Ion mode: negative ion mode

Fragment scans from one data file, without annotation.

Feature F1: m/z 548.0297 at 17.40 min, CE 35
209.892 | 9 / 251.903 | 2 / 325.903 | 100 / 326.906 | 7 / 414.007 | 15 / 415.010 | 2 / 450.062 | 3 / 468.072 | 5 / 488.008 | 13 / 489.013 | 3 / 503.051 | 5 / 530.019 | 2

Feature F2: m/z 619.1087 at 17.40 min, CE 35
187.006 | 2 / 316.956 | 11 / 477.176 | 4 / 499.158 | 100 / 500.161 | 19 / 521.141 | 7 / 522.143 | 2 / 550.802 | 3 / 572.120 | 3 / 573.119 | 3

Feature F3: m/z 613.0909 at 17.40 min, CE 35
187.007 | 8 / 206.928 | 11 / 208.907 | 5 / 310.939 | 10 / 402.803 | 2 / 437.058 | 100 / 438.061 | 15 / 477.176 | 5 / 567.145 | 11 / 595.079 | 17 / 596.084 | 3

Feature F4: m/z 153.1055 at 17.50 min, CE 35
59.018 | 2 / 108.031 | 100 / 109.038 | 77 / 110.042 | 2 / 135.093 | 3 / 138.044 | 6

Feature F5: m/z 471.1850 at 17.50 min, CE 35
177.052 | 3 / 353.085 | 100 / 354.088 | 10 / 425.912 | 4 / 453.174 | 5

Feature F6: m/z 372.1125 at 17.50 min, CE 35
281.845 | 4 / 292.155 | 100 / 293.158 | 15

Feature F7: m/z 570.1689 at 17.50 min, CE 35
187.007 | 100 / 188.010 | 4 / 222.900 | 4 / 242.964 | 3 / 260.877 | 5 / 273.885 | 37 / 284.974 | 4 / 288.872 | 5 / 303.896 | 6 / 312.970 | 4 / 316.964 | 8 / 325.903 | 52 / 326.906 | 4 / 345.156 | 4 / 347.885 | 27 / 383.102 | 13 / 400.986 | 4 / 433.012 | 15 / 454.001 | 3 / 463.060 | 7 / 501.880 | 4 / 525.032 | 15

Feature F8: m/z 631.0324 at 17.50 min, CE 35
187.006 | 3 / 232.874 | 6 / 247.839 | 5 / 311.924 | 2 / 345.155 | 6 / 345.806 | 2 / 408.906 | 25 / 420.888 | 4 / 455.000 | 100 / 456.005 | 9 / 456.109 | 4 / 488.901 | 2 / 510.935 | 5 / 532.702 | 3 / 533.032 | 4 / 562.712 | 2 / 585.975 | 28

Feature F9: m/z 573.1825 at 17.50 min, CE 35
175.024 | 3 / 187.007 | 10 / 345.155 | 5 / 351.056 | 2 / 379.139 | 3 / 397.150 | 100 / 398.153 | 14 / 399.074 | 23 / 403.967 | 7 / 416.077 | 5 / 438.029 | 3 / 444.072 | 4 / 458.087 | 22 / 471.095 | 5 / 473.074 | 6 / 484.103 | 7 / 486.082 | 4 / 493.157 | 2 / 500.098 | 19 / 512.097 | 5

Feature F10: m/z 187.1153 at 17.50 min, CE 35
125.109 | 100 / 126.112 | 4

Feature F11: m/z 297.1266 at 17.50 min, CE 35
85.037 | 9 / 95.023 | 14 / 99.018 | 3 / 103.013 | 3 / 113.035 | 100 / 114.038 | 4 / 164.933 | 6 / 166.929 | 3 / 175.041 | 34 / 212.022 | 5 / 217.071 | 8 / 218.103 | 5 / 230.105 | 2 / 253.041 | 5 / 254.104 | 3 / 279.114 | 8 / 279.187 | 4

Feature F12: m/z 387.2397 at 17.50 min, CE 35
113.035 | 17 / 129.032 | 7 / 157.029 | 15 / 175.042 | 14 / 193.054 | 17 / 267.115 | 5 / 307.112 | 2 / 327.212 | 23 / 328.216 | 3 / 343.151 | 3 / 345.169 | 3 / 369.227 | 100 / 370.230 | 14

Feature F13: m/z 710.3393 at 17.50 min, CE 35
425.145 | 100 / 426.148 | 13 / 439.160 | 21 / 440.164 | 3 / 465.175 | 6 / 524.249 | 41 / 525.252 | 4 / 568.239 | 19 / 642.017 | 4

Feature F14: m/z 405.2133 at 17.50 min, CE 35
113.033 | 5 / 157.027 | 4 / 175.039 | 15 / 191.036 | 6 / 199.151 | 5 / 211.152 | 3 / 229.164 | 100 / 230.168 | 11 / 319.092 | 11 / 343.206 | 6 / 369.931 | 2 / 375.199 | 3 / 387.200 | 23 / 388.203 | 2

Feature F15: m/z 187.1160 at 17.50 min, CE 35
125.050 | 100 / 126.043 | 5

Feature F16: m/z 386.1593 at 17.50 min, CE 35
193.049 | 100 / 194.054 | 3

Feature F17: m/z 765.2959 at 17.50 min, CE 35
345.155 | 38 / 346.158 | 4 / 367.137 | 19 / 397.150 | 12 / 481.168 | 2 / 543.169 | 32 / 544.172 | 4 / 589.262 | 100 / 590.265 | 19

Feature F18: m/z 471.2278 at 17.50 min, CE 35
177.068 | 2 / 353.117 | 100 / 354.121 | 11 / 403.196 | 3 / 425.188 | 2 / 425.951 | 3 / 453.214 | 4

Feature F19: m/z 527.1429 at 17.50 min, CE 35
214.941 | 100 / 229.957 | 11 / 274.968 | 8 / 289.983 | 7 / 328.186 | 6 / 332.072 | 5 / 334.994 | 9 / 351.247 | 5 / 386.157 | 21 / 406.215 | 5 / 408.141 | 4 / 415.104 | 16 / 429.166 | 68 / 430.169 | 14 / 439.271 | 7 / 451.149 | 11 / 481.096 | 9 / 482.090 | 11 / 483.114 | 15 / 491.097 | 11 / 509.093 | 15 / 509.283 | 6

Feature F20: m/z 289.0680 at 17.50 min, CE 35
135.059 | 7 / 137.075 | 8 / 209.067 | 3 / 209.103 | 100 / 210.107 | 9 / 216.032 | 11 / 227.188 | 3 / 271.182 | 11

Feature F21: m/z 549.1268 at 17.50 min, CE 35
193.049 | 5 / 212.018 | 3 / 215.033 | 7 / 257.048 | 14 / 343.146 | 5 / 373.160 | 8 / 374.163 | 4 / 386.156 | 13 / 429.166 | 100 / 429.248 | 5 / 430.169 | 20 / 460.086 | 9 / 468.197 | 5 / 482.089 | 4 / 503.096 | 56 / 504.099 | 11 / 506.118 | 67 / 507.122 | 14 / 512.105 | 5 / 513.150 | 6 / 514.108 | 5 / 532.198 | 5

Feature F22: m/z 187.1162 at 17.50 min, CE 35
125.058 | 100

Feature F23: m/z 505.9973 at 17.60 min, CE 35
175.024 | 3 / 202.071 | 5 / 294.973 | 4 / 329.067 | 4 / 329.102 | 2 / 329.137 | 2 / 337.074 | 3 / 399.074 | 30 / 400.077 | 4 / 409.124 | 2 / 417.116 | 2 / 470.019 | 100 / 471.023 | 16

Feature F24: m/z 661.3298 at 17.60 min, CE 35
559.297 | 15 / 560.300 | 3 / 603.323 | 100 / 604.326 | 20 / 617.339 | 2

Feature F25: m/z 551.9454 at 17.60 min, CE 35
160.841 | 6 / 187.006 | 8 / 299.889 | 5 / 337.077 | 10 / 375.109 | 3 / 431.190 | 4 / 431.227 | 7 / 432.232 | 11 / 444.014 | 8 / 445.022 | 17 / 445.078 | 3 / 483.186 | 5 / 483.968 | 3 / 506.275 | 30 / 514.032 | 19 / 515.035 | 10 / 515.123 | 11 / 515.967 | 100 / 516.030 | 21 / 516.126 | 4 / 516.970 | 14 / 517.034 | 3

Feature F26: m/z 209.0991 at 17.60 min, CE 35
137.073 | 3 / 141.105 | 14 / 165.071 | 2 / 179.086 | 2 / 181.101 | 100 / 182.105 | 6 / 183.117 | 48 / 184.121 | 2 / 191.087 | 2

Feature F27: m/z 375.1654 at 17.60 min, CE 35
113.035 | 64 / 114.038 | 3 / 155.123 | 32 / 156.126 | 3 / 157.029 | 2 / 175.042 | 75 / 176.044 | 3 / 193.054 | 38 / 199.117 | 100 / 199.153 | 5 / 200.120 | 8 / 212.022 | 2 / 243.007 | 2 / 244.902 | 10 / 254.881 | 5 / 306.888 | 3 / 331.045 | 2 / 331.115 | 2 / 356.957 | 4 / 357.189 | 6

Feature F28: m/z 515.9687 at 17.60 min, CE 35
183.878 | 3 / 299.889 | 100 / 300.892 | 6 / 306.956 | 3 / 396.787 | 5 / 397.003 | 5 / 447.126 | 3 / 479.991 | 20 / 480.995 | 3

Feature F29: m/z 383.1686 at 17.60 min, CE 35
113.035 | 19 / 167.124 | 13 / 175.041 | 8 / 193.054 | 14 / 197.025 | 9 / 207.120 | 100 / 208.124 | 9 / 209.137 | 6 / 217.105 | 15 / 219.121 | 13 / 247.119 | 17 / 249.135 | 55 / 261.136 | 59 / 262.139 | 6 / 265.131 | 96 / 266.134 | 10 / 277.132 | 28 / 289.133 | 16 / 307.145 | 9 / 321.162 | 16 / 323.142 | 22 / 365.156 | 35

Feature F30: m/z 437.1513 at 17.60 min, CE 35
175.043 | 10 / 212.024 | 7 / 217.109 | 4 / 242.049 | 2 / 243.080 | 16 / 261.103 | 100 / 262.106 | 12 / 306.039 | 6 / 358.132 | 11
